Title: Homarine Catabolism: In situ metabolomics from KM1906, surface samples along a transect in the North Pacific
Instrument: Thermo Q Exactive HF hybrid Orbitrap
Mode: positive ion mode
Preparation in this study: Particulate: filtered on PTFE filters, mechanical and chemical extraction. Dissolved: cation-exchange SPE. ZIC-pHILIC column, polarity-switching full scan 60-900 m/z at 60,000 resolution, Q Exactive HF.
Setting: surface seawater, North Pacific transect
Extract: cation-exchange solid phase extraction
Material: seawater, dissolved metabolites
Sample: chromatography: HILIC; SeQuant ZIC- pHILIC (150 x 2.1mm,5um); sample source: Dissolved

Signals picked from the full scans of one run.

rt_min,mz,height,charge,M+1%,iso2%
14.40,264.884,4.1e4,-,-,-
14.40,404.820,3.5e4,-,-,-
14.40,360.906,1.8e4,-,-,-
14.40,199.931,1.7e4,-,-,-
14.40,451.885,1.6e4,-,-,-
14.42,285.964,8.4e4,-,-,-
14.42,297.898,4.6e4,-,-,-
14.42,244.024,4.3e4,-,-,-
14.42,319.880,3.0e4,-,-,-
14.42,261.943,2.2e4,-,-,-
14.42,455.860,2.1e4,-,-,-
14.42,354.027,1.9e4,-,-,-
14.42,300.844,1.7e4,-,-,-
14.43,236.986,2.3e4,-,-,-
14.43,303.915,2.2e4,-,-,-
14.43,398.812,2.0e4,-,-,-
14.43,617.781,1.9e4,-,-,-
14.45,251.985,2.2e4,-,-,-
14.45,420.333,1.9e4,-,-,-
14.45,400.958,1.9e4,-,-,-
14.46,240.906,7.2e4,-,-,-
14.46,235.951,6.6e4,-,-,-
14.46,292.942,5.7e4,-,-,-
14.46,405.914,4.0e4,-,-,-
14.46,417.847,3.7e4,-,-,-
14.46,176.962,2.5e4,-,-,-
14.46,259.929,2.4e4,-,-,-
14.46,151.097,1.8e4,-,-,-
14.46,358.202,1.7e4,-,-,-
14.48,120.056,4.5e4,-,-,-
14.48,412.892,2.9e4,-,-,-
14.48,97.051,2.9e4,-,-,-
14.48,155.107,2.1e4,-,-,-
14.48,139.979,2.0e4,-,-,-
14.48,105.070,1.9e4,-,-,-
14.48,148.112,1.9e4,-,-,-
14.48,211.097,1.8e4,-,-,-
14.48,152.128,1.7e4,-,-,-
14.48,188.128,1.6e4,-,-,-
14.48,375.930,1.6e4,-,-,-
14.48,140.144,1.6e4,-,-,-
14.48,202.180,1.5e4,-,-,-
14.50,96.056,5.7e4,-,-,-
14.50,85.052,4.9e4,-,-,-
14.50,69.046,3.8e4,-,-,-
14.50,86.097,2.6e4,-,-,-
14.50,254.973,2.3e4,-,-,-
14.50,73.040,1.9e4,-,-,-
14.50,721.803,1.8e4,-,-,-
14.50,604.912,1.8e4,-,-,-
14.50,208.128,1.7e4,-,-,-
14.50,680.893,1.7e4,-,-,-
14.50,153.077,1.7e4,-,-,-
14.50,284.295,1.6e4,-,-,-
14.50,125.096,1.5e4,-,-,-
14.51,184.181,4.3e4,-,-,-
14.51,333.969,3.6e4,-,-,-
14.51,70.041,2.5e4,-,-,-
14.51,827.947,2.1e4,-,-,-
14.51,261.144,1.9e4,-,-,-
14.51,560.943,1.7e4,-,-,-
14.51,198.934,1.7e4,-,-,-
14.53,492.877,5.1e4,-,-,-
14.53,481.905,3.8e4,-,-,-
14.53,601.854,3.3e4,-,-,-
14.53,137.057,3.2e4,-,-,-
14.53,450.905,2.7e4,-,-,-
14.53,716.847,2.3e4,-,-,-
14.53,106.066,2.2e4,-,-,-
14.53,470.882,2.2e4,-,-,-
14.53,465.926,2.2e4,-,-,-
14.53,139.050,1.9e4,-,-,-
14.53,246.099,1.8e4,-,-,-
14.53,243.992,1.8e4,-,-,-
14.53,241.004,1.8e4,-,-,-
14.53,450.889,1.5e4,-,-,-
14.53,128.107,1.5e4,-,-,-
14.53,326.000,1.5e4,-,-,-
14.54,363.016,7.0e4,-,-,-
14.54,593.005,6.6e4,-,-,-
14.54,717.909,5.6e4,-,-,-
14.54,707.999,4.2e4,-,-,-
14.54,107.061,1.9e4,-,-,-
14.54,135.067,1.8e4,-,-,-
14.54,135.024,1.6e4,-,-,-
14.54,714.951,1.6e4,-,-,-
14.54,73.085,1.6e4,-,-,-
14.56,487.921,7.8e4,-,-,-
14.56,602.915,7.0e4,-,-,-
14.56,230.995,5.5e4,-,-,-
14.56,712.955,5.3e4,-,-,-
14.56,478.010,5.2e4,-,-,-
14.56,607.871,4.6e4,-,-,-
14.56,250.018,2.3e4,-,-,-
14.56,832.903,2.2e4,-,-,-
14.56,599.956,2.1e4,-,-,-
14.56,595.000,1.9e4,-,-,-
14.56,120.081,1.7e4,-,-,-
14.56,229.200,1.7e4,-,-,-
14.57,722.865,3.4e4,-,-,-
14.57,445.949,3.2e4,-,-,-
14.57,596.898,2.5e4,-,-,-
14.57,727.819,2.1e4,-,-,-
14.57,606.809,2.1e4,-,-,-
14.57,125.082,2.0e4,-,-,-
14.57,161.059,1.9e4,-,-,-
14.57,484.962,1.9e4,-,-,-
14.57,144.081,1.7e4,-,-,-
14.57,227.364,1.7e4,-,-,-
14.57,675.938,1.6e4,-,-,-
14.57,711.892,1.6e4,-,-,-
14.57,369.967,1.6e4,-,-,-
14.57,215.961,1.6e4,-,-,-
14.59,486.860,4.0e4,-,-,-
14.59,281.009,2.6e4,-,-,-
14.59,166.050,2.1e4,-,-,-
14.59,89.080,2.0e4,-,-,-
14.59,407.937,1.9e4,-,-,-
14.59,127.087,1.9e4,-,-,-
14.59,489.917,1.7e4,-,-,-
14.59,330.955,1.6e4,-,-,-
14.60,166.015,7.3e4,-,-,-
14.60,179.010,5.7e4,-,-,-
14.60,366.910,4.3e4,-,-,-
14.60,276.965,1.8e4,-,-,-
14.60,719.906,1.7e4,-,-,-
14.62,377.882,5.7e4,-,-,-
14.62,612.826,3.1e4,-,-,-
14.62,401.870,2.3e4,-,-,-
14.62,371.865,2.2e4,-,-,-
14.62,185.117,1.7e4,-,-,-
14.62,84.081,1.6e4,-,-,-
14.62,183.102,1.6e4,-,-,-
14.64,520.356,3.1e4,-,-,-
14.64,491.815,2.2e4,-,-,-
14.64,446.930,1.8e4,-,-,-
14.64,289.249,1.7e4,-,-,-
14.65,278.862,5.9e4,-,-,-
14.65,340.866,5.7e4,-,-,-
14.65,497.832,3.7e4,-,-,-
14.65,77.039,3.7e4,-,-,-
14.65,502.788,3.4e4,-,-,-
14.65,322.947,2.9e4,-,-,-
14.65,236.986,2.5e4,-,-,-
14.65,617.781,1.9e4,-,-,-
14.65,300.844,1.7e4,-,-,-
14.65,353.936,1.7e4,-,-,-
14.65,354.027,1.6e4,-,-,-
14.65,284.295,1.5e4,-,-,-
14.67,338.925,5.0e4,-,-,-
14.67,158.913,3.6e4,-,-,-
14.67,460.816,2.9e4,-,-,-
14.67,384.833,2.1e4,-,-,-
14.67,354.051,1.9e4,-,-,-
14.67,335.910,1.9e4,-,-,-
14.67,360.906,1.8e4,-,-,-
14.67,95.019,1.7e4,-,-,-
14.67,439.830,1.6e4,-,-,-
14.68,218.975,6.9e4,-,-,-
14.68,224.979,5.0e4,-,-,-
14.68,306.852,4.3e4,-,-,-
14.68,144.935,3.6e4,-,-,-
14.68,404.820,3.6e4,-,-,-
14.68,202.998,2.8e4,-,-,-
14.68,373.950,2.0e4,-,-,-
14.68,618.805,2.0e4,-,-,-
14.68,205.948,1.8e4,-,-,-
14.68,369.135,1.7e4,-,-,-
14.68,66.035,1.6e4,-,-,-
14.68,117.139,1.6e4,-,-,-
14.68,115.051,1.5e4,-,-,-
14.70,240.957,7.4e4,-,-,-
14.70,180.895,4.5e4,-,-,-
14.70,319.880,3.2e4,-,-,-
14.70,300.929,2.8e4,-,-,-
14.70,199.931,2.2e4,-,-,-
14.70,342.901,2.1e4,-,-,-
14.70,303.903,2.0e4,-,-,-
14.70,318.894,1.9e4,-,-,-
14.70,341.862,1.9e4,-,-,-
14.70,281.983,1.5e4,-,-,-
14.70,112.087,1.5e4,-,-,-
14.72,239.923,5.3e4,-,-,-
14.72,498.856,3.3e4,-,-,-
14.72,223.945,3.1e4,-,-,-
14.72,276.976,3.0e4,-,-,-
14.72,166.917,2.5e4,-,-,-
14.72,198.896,2.1e4,-,-,-
14.72,449.905,2.0e4,-,-,-
14.72,520.838,1.9e4,-,-,-
14.72,357.099,1.7e4,-,-,-
14.73,420.878,4.3e4,-,-,-
14.73,238.889,3.5e4,-,-,-
14.73,124.041,2.3e4,-,-,-
14.73,360.868,2.2e4,-,-,-
14.73,239.128,1.6e4,-,-,-
14.75,270.885,3.2e4,-,-,-
14.75,197.017,1.7e4,-,-,-
14.75,127.076,1.6e4,-,-,-
14.75,100.051,1.5e4,-,-,-
14.76,216.160,1.9e4,-,-,-
14.76,421.876,1.7e4,-,-,-
14.76,110.061,1.7e4,-,-,-
14.76,111.081,1.6e4,-,-,-
14.78,338.886,2.0e4,-,-,-
14.78,171.960,1.6e4,-,-,-
14.81,393.958,1.6e4,-,-,-
14.84,383.877,1.6e4,-,-,-
14.86,165.068,1.6e4,-,-,-
14.88,198.149,1.9e4,-,-,-
14.94,298.903,1.8e4,-,-,-
14.94,159.158,1.6e4,-,-,-
14.94,230.917,1.6e4,-,-,-
14.95,89.108,5.8e4,-,-,-
14.99,179.011,1.6e4,-,-,-
15.00,294.952,6.6e4,-,-,-
15.00,294.973,1.8e4,-,-,-
15.00,104.108,1.8e4,-,-,-
15.00,96.053,1.6e4,-,-,-
15.02,96.958,8.0e4,-,-,-
15.02,234.134,2.1e4,-,-,-
15.03,473.114,1.6e4,-,-,-
15.03,379.902,1.6e4,-,-,-
15.05,476.892,1.6e4,-,-,-
15.06,124.042,3.0e4,-,-,-
15.06,179.064,1.6e4,-,-,-
15.08,136.950,4.5e4,-,-,-
15.08,378.863,1.9e4,-,-,-
15.08,198.001,1.6e4,-,-,-
15.10,212.165,1.6e4,-,-,-
15.13,77.039,2.7e4,-,-,-
15.13,404.860,2.0e4,-,-,-
15.13,218.985,1.7e4,-,-,-
15.13,212.936,1.7e4,-,-,-
15.14,421.874,1.5e4,-,-,-
15.16,250.051,2.5e4,-,-,-
15.16,334.090,1.5e4,-,-,-
15.17,338.871,2.2e4,-,-,-
15.17,311.945,1.7e4,-,-,-
15.17,202.180,1.6e4,-,-,-
15.19,438.844,1.7e4,-,-,-
15.19,318.028,1.6e4,-,-,-
15.19,152.092,1.5e4,-,-,-
15.21,229.200,1.5e4,-,-,-
15.22,140.127,1.7e4,-,-,-
15.22,191.128,1.6e4,-,-,-
15.22,116.053,1.6e4,-,-,-
15.22,113.060,1.6e4,-,-,-
15.25,289.249,1.7e4,-,-,-
15.25,100.040,1.7e4,-,-,-
15.27,128.082,2.0e4,-,-,-
15.28,506.853,1.8e4,-,-,-
15.30,77.039,3.2e4,-,-,-
15.32,66.035,1.5e4,-,-,-
15.33,284.295,1.6e4,-,-,-
15.35,134.064,1.7e4,-,-,-
15.35,178.123,1.6e4,-,-,-
15.38,151.097,1.7e4,-,-,-
15.38,100.051,1.6e4,-,-,-
15.38,183.102,1.6e4,-,-,-
15.41,230.917,1.9e4,-,-,-
15.43,261.121,2.0e4,-,-,-
15.44,244.933,3.1e4,-,-,-
15.44,456.884,2.3e4,-,-,-
15.44,164.971,1.6e4,-,-,-
15.47,178.986,2.7e4,-,-,-
15.47,398.914,2.2e4,-,-,-
15.49,175.054,1.5e4,-,-,-
15.50,159.023,3.0e4,-,-,-
15.50,97.051,3.0e4,-,-,-
15.50,86.097,2.2e4,-,-,-
15.50,108.045,2.0e4,-,-,-
15.50,163.033,1.6e4,-,-,-
15.52,85.052,4.9e4,-,-,-
15.52,120.056,3.9e4,-,-,-
15.52,69.045,3.9e4,-,-,-
15.52,335.979,2.7e4,-,-,-
15.52,138.066,2.0e4,-,-,-
15.52,230.175,1.7e4,-,-,-
15.54,109.077,1.9e4,-,-,-
15.54,73.040,1.8e4,-,-,-
15.54,277.099,1.8e4,-,-,-
15.54,476.892,1.7e4,-,-,-
15.54,104.108,1.7e4,-,-,-
15.54,239.128,1.6e4,-,-,-
15.55,96.056,5.1e4,-,-,-
15.55,106.066,2.0e4,-,-,-
15.55,304.937,1.9e4,-,-,-
15.55,333.056,1.7e4,-,-,-
15.55,280.984,1.7e4,-,-,-
15.55,369.135,1.6e4,-,-,-
15.55,159.158,1.6e4,-,-,-
15.57,183.102,1.6e4,-,-,-
15.58,193.002,2.2e4,-,-,-
15.58,103.087,1.7e4,-,-,-
15.61,186.953,2.8e4,-,-,-
15.64,338.870,1.9e4,-,-,-
15.64,228.105,1.6e4,-,-,-
15.64,300.977,1.6e4,-,-,-
15.64,116.053,1.5e4,-,-,-
15.64,381.881,1.5e4,-,-,-
15.68,139.112,1.5e4,-,-,-
15.69,124.041,3.1e4,-,-,-
15.71,106.972,2.5e4,-,-,-
15.74,139.988,3.1e4,-,-,-
15.74,552.872,1.9e4,-,-,-
15.75,84.058,1.8e4,-,-,-
15.77,304.900,3.7e4,-,-,-
15.79,214.984,2.0e4,-,-,-
15.83,399.892,5.5e4,-,-,-
15.83,313.984,2.4e4,-,-,-
15.83,93.041,2.0e4,-,-,-
15.85,344.893,2.5e4,-,-,-
15.85,416.374,1.5e4,-,-,-
15.85,421.874,1.5e4,-,-,-
15.86,313.997,3.4e4,-,-,-
15.86,208.935,2.9e4,-,-,-
15.88,473.898,2.0e4,-,-,-
15.88,227.371,1.6e4,-,-,-
15.88,334.090,1.5e4,-,-,-
15.90,93.045,1.8e4,-,-,-
15.90,113.060,1.5e4,-,-,-
15.91,116.071,7.7e4,-,-,-
15.91,422.870,5.0e4,-,-,-
15.91,165.068,2.0e4,-,-,-
15.91,163.033,1.8e4,-,-,-
15.91,128.107,1.8e4,-,-,-
15.91,188.128,1.8e4,-,-,-
15.91,100.040,1.7e4,-,-,-
15.93,207.018,2.3e4,-,-,-
15.93,435.951,1.5e4,-,-,-
15.94,391.961,8.5e4,-,-,-
15.94,397.916,3.5e4,-,-,-
15.94,398.914,2.1e4,-,-,-
15.96,136.950,4.4e4,-,-,-
15.96,115.087,2.3e4,-,-,-
15.96,462.147,1.8e4,-,-,-
15.96,379.902,1.6e4,-,-,-
15.97,77.039,4.2e4,-,-,-
15.97,447.348,1.5e4,-,-,-
15.99,522.873,1.9e4,-,-,-
16.00,115.051,1.6e4,-,-,-
16.00,117.139,1.5e4,-,-,-
16.04,474.894,6.2e4,-,-,-
16.04,402.885,3.3e4,-,-,-
16.04,453.881,1.7e4,-,-,-
16.04,195.122,1.6e4,-,-,-
16.04,239.128,1.5e4,-,-,-
16.08,475.894,2.1e4,-,-,-
16.08,212.165,1.6e4,-,-,-
16.10,390.965,2.5e4,-,-,-
16.10,392.961,2.2e4,-,-,-
16.10,362.929,2.0e4,-,-,-
16.10,203.934,1.9e4,-,-,-
16.10,120.024,1.5e4,-,-,-
16.11,440.907,2.2e4,-,-,-
16.11,213.078,1.6e4,-,-,-
16.15,322.911,8.6e4,-,-,-
16.16,162.907,4.8e4,-,-,-
16.18,496.873,1.9e4,-,-,-
16.18,413.052,1.6e4,-,-,-
16.18,89.060,1.5e4,-,-,-
16.18,130.061,1.5e4,-,-,-
16.18,175.054,1.5e4,-,-,-
16.19,88.088,1.5e4,-,-,-
16.22,136.950,5.1e4,-,-,-
16.22,478.866,4.7e4,-,-,-
16.22,115.076,1.7e4,-,-,-
16.24,423.870,1.5e4,-,-,-
16.26,77.039,3.4e4,-,-,-
16.26,284.295,1.6e4,-,-,-
16.26,178.123,1.5e4,-,-,-
16.27,135.067,1.6e4,-,-,-
16.30,184.889,5.9e4,-,-,-
16.30,224.882,1.8e4,-,-,-
16.32,183.102,1.5e4,-,-,-
16.33,212.165,2.0e4,-,-,-
16.37,395.920,4.1e4,-,-,-
16.37,94.046,1.7e4,-,-,-
16.37,230.917,1.5e4,-,-,-
16.38,77.039,3.2e4,-,-,-
16.38,171.102,1.5e4,-,-,-
16.41,266.915,1.6e4,-,-,-
16.43,381.881,1.8e4,-,-,-
16.43,172.116,1.7e4,-,-,-
16.44,300.929,2.0e4,-,-,-
16.46,75.094,1.7e4,-,-,-
16.46,211.097,1.6e4,-,-,-
16.46,87.067,1.6e4,-,-,-
16.46,185.117,1.6e4,-,-,-
16.47,218.937,6.6e4,-,-,-
16.47,128.093,1.7e4,-,-,-
16.49,141.091,1.7e4,-,-,-
16.49,373.947,1.7e4,-,-,-
16.51,469.939,3.6e4,-,-,-
16.51,97.051,2.0e4,-,-,-
16.51,82.015,1.8e4,-,-,-
16.52,457.880,2.6e4,-,-,-
16.52,212.936,2.1e4,-,-,-
16.54,240.885,2.5e4,-,-,-
